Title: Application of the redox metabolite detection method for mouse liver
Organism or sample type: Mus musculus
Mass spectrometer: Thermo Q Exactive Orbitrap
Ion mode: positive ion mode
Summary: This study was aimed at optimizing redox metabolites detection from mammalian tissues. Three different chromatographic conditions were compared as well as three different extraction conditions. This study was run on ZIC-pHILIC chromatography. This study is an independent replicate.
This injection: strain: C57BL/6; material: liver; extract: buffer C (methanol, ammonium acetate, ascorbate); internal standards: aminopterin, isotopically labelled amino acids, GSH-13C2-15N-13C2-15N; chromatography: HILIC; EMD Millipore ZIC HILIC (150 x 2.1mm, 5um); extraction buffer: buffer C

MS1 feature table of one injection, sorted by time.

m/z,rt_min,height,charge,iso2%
214.180,19.16,2.4e4,-,-
118.086,19.19,2.7e5,1,-
162.113,19.19,7.6e4,-,-
322.879,19.19,3.8e4,-,-
400.856,19.19,3.4e4,-,-
268.893,19.22,1.1e5,-,-
240.931,19.22,4.6e4,-,-
284.920,19.22,3.8e4,-,-
250.891,19.22,3.6e4,-,-
366.869,19.22,2.5e4,-,-
148.061,19.22,2.4e4,-,-
202.922,19.24,2.3e5,-,-
140.972,19.24,1.6e5,-,-
186.944,19.24,8.8e4,-,-
242.914,19.24,8.6e4,-,-
226.936,19.24,7.4e4,-,-
106.086,19.24,3.0e4,-,-
308.885,19.27,1.3e5,-,-
203.053,19.27,8.3e4,-,-
204.123,19.27,7.7e4,-,-
104.107,19.27,6.8e4,-,-
290.884,19.27,3.5e4,-,-
186.912,19.27,3.0e4,-,-
388.851,19.27,2.5e4,-,-
226.904,19.29,3.2e4,-,-
87.092,19.29,3.0e4,-,-
146.081,19.29,2.8e4,-,-
202.069,19.32,1.0e5,-,-
292.908,19.32,5.0e4,-,-
306.902,19.32,3.5e4,-,-
398.872,19.32,3.4e4,-,-
332.900,19.32,2.8e4,-,-
180.964,19.34,1.7e5,-,-
414.850,19.34,1.0e5,-,-
374.857,19.34,8.9e4,-,-
484.895,19.34,7.2e4,-,-
378.879,19.34,5.4e4,-,-
454.842,19.34,5.3e4,-,-
348.878,19.34,3.1e4,-,-
109.101,19.34,3.0e4,-,-
327.116,19.34,2.9e4,-,-
96.044,19.34,2.5e4,-,-
286.928,19.37,1.1e5,-,-
546.794,19.37,8.3e4,-,-
652.757,19.37,6.7e4,-,-
378.905,19.37,4.2e4,-,-
206.943,19.37,4.1e4,-,-
358.880,19.37,3.1e4,-,-
763.477,19.37,3.0e4,-,-
280.923,19.37,2.8e4,-,-
280.162,19.37,2.8e4,-,-
114.055,19.37,2.7e4,-,-
346.895,19.39,3.1e4,-,-
173.092,19.39,2.6e4,-,-
131.086,19.39,2.6e4,-,-
128.948,19.42,4.7e4,-,-
312.907,19.42,3.8e4,-,-
74.098,19.42,3.1e4,-,-
692.748,19.42,2.7e4,-,-
314.902,19.44,2.2e5,-,-
484.843,19.44,5.8e4,-,-
586.786,19.44,5.0e4,-,-
144.102,19.44,4.1e4,-,-
444.851,19.44,3.6e4,-,-
261.121,19.44,3.0e4,-,-
317.191,19.44,2.9e4,-,-
420.867,19.47,1.3e5,-,-
352.900,19.47,5.6e4,-,-
557.247,19.47,5.3e4,-,-
656.777,19.47,3.1e4,-,-
531.816,19.49,6.2e4,-,-
498.830,19.49,5.4e4,-,-
137.071,19.49,2.6e4,-,-
168.138,19.49,2.5e4,-,-
590.807,19.52,3.7e4,-,-
236.922,19.52,2.9e4,-,-
623.828,19.54,5.2e4,-,-
604.794,19.54,4.4e4,-,-
753.746,19.54,3.3e4,-,-
332.999,19.54,2.4e4,-,-
866.726,19.57,4.2e4,-,-
771.782,19.57,3.9e4,-,-
910.720,19.57,3.3e4,-,-
239.102,19.57,2.9e4,-,-
478.837,19.57,2.8e4,-,-
252.159,19.57,2.4e4,-,-
316.188,19.59,1.2e5,-,-
128.949,19.59,6.2e4,-,-
634.819,19.59,5.4e4,-,-
637.779,19.59,4.2e4,-,-
447.849,19.59,3.9e4,-,-
762.764,19.59,3.8e4,-,-
276.914,19.59,3.5e4,-,-
740.784,19.59,3.3e4,-,-
679.770,19.59,3.1e4,-,-
708.746,19.59,2.5e4,-,-
605.792,19.62,8.8e4,-,-
760.792,19.62,7.5e4,-,-
217.104,19.62,5.7e4,-,-
166.975,19.62,4.3e4,-,-
